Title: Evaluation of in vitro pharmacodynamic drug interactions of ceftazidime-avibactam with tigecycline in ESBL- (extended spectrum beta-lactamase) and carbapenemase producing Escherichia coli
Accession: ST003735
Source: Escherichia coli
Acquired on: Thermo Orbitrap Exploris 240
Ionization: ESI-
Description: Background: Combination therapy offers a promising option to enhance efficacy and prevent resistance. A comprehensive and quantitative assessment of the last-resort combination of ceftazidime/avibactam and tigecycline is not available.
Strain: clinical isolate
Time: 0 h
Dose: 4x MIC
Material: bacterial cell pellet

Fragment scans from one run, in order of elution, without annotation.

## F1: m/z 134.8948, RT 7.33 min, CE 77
50.0114;1
99.9259;16
134.8948;100

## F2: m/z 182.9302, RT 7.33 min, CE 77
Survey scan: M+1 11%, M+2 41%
45.9936;3
61.9885;100
182.9303;26

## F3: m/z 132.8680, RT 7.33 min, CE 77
72.9193;1
132.8683;100

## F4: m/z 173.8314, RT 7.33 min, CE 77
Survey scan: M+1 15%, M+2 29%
41.7144;11
44.3330;9
61.9886;13
73.1175;9
79.6599;10
84.6138;9
154.4528;10
173.8312;100

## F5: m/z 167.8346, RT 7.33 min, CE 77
64.0512;3
132.8681;31
147.0054;3
167.8348;100

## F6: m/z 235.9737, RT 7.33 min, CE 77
59.0140;100
192.1164;14

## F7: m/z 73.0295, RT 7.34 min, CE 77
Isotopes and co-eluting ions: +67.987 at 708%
46.2264;7
73.0296;100

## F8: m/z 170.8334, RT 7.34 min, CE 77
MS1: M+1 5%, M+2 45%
63.0383;1
128.9015;1
170.8335;100

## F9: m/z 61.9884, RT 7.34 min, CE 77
45.9935;8
61.9885;100

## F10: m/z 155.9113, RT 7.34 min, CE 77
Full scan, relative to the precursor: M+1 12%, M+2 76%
45.9935;3
61.9885;100
155.9114;46

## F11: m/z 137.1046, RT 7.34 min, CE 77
93.0455;5
99.9257;20
137.1048;100

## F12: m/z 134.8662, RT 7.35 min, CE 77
99.9260;28
134.8658;100

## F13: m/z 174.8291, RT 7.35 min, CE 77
56.1867;2
56.9775;2
69.4507;2
90.3936;2
106.7869;2
110.2876;2
156.9445;2
174.8284;100

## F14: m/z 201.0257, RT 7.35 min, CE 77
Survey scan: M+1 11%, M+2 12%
59.0139;100
157.0357;6
201.0246;5

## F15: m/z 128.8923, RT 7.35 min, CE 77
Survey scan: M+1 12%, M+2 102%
128.8923;100

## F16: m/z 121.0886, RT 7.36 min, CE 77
42.0741;2
121.0886;100

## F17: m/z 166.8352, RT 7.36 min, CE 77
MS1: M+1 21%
76.9699;3
148.9731;4
166.8358;100

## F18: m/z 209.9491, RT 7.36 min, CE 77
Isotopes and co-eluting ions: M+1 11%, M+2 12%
61.9885;100
209.9493;22

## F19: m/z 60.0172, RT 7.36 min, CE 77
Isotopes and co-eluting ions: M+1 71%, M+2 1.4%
60.0173;100

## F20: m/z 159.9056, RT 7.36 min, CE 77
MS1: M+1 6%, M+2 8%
45.9935;3
61.9885;100
159.9057;32

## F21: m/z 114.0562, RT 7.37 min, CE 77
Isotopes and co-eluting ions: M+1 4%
49.2858;1
114.0563;100

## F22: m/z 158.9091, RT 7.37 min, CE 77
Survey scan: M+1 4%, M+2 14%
54.9885;3
61.9885;100
64.0403;3
70.9401;3
70.9611;3
114.9496;4
116.9289;10
133.1349;3
158.9093;45

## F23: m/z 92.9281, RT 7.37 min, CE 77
50.6369;6
62.7047;6
65.0491;5
69.6526;6
76.0176;5
78.5876;6
92.9282;100

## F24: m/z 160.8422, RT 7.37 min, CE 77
61.9885;5
77.9507;1
160.8424;100

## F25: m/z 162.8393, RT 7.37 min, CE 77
53.4260;1
67.1324;1
69.7813;1
79.5233;1
133.5484;1
149.4233;2
162.8407;100

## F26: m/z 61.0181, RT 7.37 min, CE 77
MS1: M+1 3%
61.0182;100

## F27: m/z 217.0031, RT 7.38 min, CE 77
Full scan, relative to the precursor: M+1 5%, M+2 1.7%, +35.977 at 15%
51.9037;2
59.0139;100
174.9927;28
217.0035;8

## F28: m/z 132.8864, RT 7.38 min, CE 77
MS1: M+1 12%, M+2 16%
40.4748;1
43.5172;1
100.0278;1
117.7286;1
132.8869;100

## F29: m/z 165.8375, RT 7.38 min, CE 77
68.3620;1
79.9575;1
116.3021;1
165.8376;100

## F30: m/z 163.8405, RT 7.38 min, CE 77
43.1797;1
69.2428;1
80.2906;1
92.4723;1
136.9306;1
142.1787;1
163.8406;100

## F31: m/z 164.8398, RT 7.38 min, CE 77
41.5279;2
56.1007;2
62.5952;2
63.9929;2
99.2605;2
110.3211;2
111.5385;2
164.8387;100

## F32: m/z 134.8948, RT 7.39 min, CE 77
80.0146;1
81.0647;1
92.0242;1
99.9260;15
134.8949;100

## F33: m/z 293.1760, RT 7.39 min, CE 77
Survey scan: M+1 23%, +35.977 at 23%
71.0138;7
192.1160;9
220.1468;53
221.1549;100
229.9109;6
236.1057;57
274.8822;7
277.7022;5

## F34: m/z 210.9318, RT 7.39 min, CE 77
60.5991;7
61.9884;100
62.9217;7
81.3199;7
107.2120;7

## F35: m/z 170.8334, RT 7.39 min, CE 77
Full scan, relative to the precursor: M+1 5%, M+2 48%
45.0729;1
128.9004;2
170.8335;100

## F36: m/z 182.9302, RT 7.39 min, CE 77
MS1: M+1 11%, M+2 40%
45.9935;4
61.9885;100
182.9303;20

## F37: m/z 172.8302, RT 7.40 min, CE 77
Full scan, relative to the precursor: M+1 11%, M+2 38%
52.9872;1
76.9700;6
154.9475;20
172.8309;100

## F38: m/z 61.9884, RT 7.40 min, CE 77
45.9935;8
61.9885;100

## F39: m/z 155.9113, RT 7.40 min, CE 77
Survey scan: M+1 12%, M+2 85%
45.9935;3
61.9885;100
155.9114;51

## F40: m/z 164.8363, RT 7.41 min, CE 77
41.0070;2
47.7547;2
67.2073;2
120.2228;2
164.8386;100

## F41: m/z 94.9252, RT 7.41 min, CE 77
46.8911;6
50.8692;7
56.5791;7
58.4573;6
60.1943;7
64.5509;7
76.9700;13
81.3076;7
94.9252;100

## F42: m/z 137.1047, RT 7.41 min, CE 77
99.9260;14
137.1048;100

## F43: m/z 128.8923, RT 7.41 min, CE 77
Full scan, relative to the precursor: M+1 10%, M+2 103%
128.8924;100

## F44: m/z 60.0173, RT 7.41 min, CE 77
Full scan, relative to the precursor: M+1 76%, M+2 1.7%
59.0140;1
60.0173;100

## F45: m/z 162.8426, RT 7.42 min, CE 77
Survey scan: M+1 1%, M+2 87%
50.0015;1
162.8408;100

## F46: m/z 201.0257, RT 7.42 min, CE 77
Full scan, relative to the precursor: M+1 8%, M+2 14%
59.0139;100
157.0355;8
201.0270;5

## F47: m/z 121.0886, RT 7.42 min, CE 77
72.3007;2
121.0887;100

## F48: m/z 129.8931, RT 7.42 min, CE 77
42.4732;3
46.3575;3
49.4547;2
53.7098;3
85.9965;3
129.8931;100

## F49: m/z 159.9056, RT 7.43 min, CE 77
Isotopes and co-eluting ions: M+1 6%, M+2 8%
45.9935;4
56.9126;3
61.9885;100
64.9477;2
155.1295;2
159.9058;42

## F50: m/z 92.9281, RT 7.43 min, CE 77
58.8689;3
60.4319;3
66.0568;3
92.9282;100

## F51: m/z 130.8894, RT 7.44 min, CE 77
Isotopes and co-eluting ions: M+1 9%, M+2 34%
130.8629;1
130.8895;100
130.9098;1

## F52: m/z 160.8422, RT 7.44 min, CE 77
52.2262;2
60.4033;2
60.7723;2
61.9884;5
70.4482;3
113.5496;2
122.4929;2
160.8424;100

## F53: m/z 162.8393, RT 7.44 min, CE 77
41.7771;2
45.3038;2
47.2360;1
61.5126;2
81.1033;2
113.5327;2
131.6374;2
137.5733;1
144.8809;2
162.8408;100

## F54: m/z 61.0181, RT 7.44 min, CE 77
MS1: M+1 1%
61.0182;100

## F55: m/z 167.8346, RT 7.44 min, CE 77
57.3786;4
77.2226;4
94.1327;4
132.8686;14
152.3963;4
167.8347;100

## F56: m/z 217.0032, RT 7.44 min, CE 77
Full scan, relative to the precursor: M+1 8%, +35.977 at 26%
54.8789;4
59.0139;100
77.2650;4
174.9928;31
217.0039;5

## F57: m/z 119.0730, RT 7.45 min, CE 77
72.0642;2
77.1061;2
119.0730;100

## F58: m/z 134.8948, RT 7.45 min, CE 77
99.9261;13
134.8949;100

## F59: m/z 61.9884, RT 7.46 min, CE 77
45.9935;7
61.9885;100

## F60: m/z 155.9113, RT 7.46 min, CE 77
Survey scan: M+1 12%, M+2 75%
45.9934;4
61.9884;100
155.9114;52

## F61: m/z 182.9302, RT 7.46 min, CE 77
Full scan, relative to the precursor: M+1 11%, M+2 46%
45.9938;3
61.9885;100
93.9502;3
182.9301;17

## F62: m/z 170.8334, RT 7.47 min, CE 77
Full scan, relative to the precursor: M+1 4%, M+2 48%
47.9083;1
128.9008;2
170.8335;100

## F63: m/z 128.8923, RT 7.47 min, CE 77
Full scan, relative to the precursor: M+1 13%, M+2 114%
40.0358;1
128.8923;100
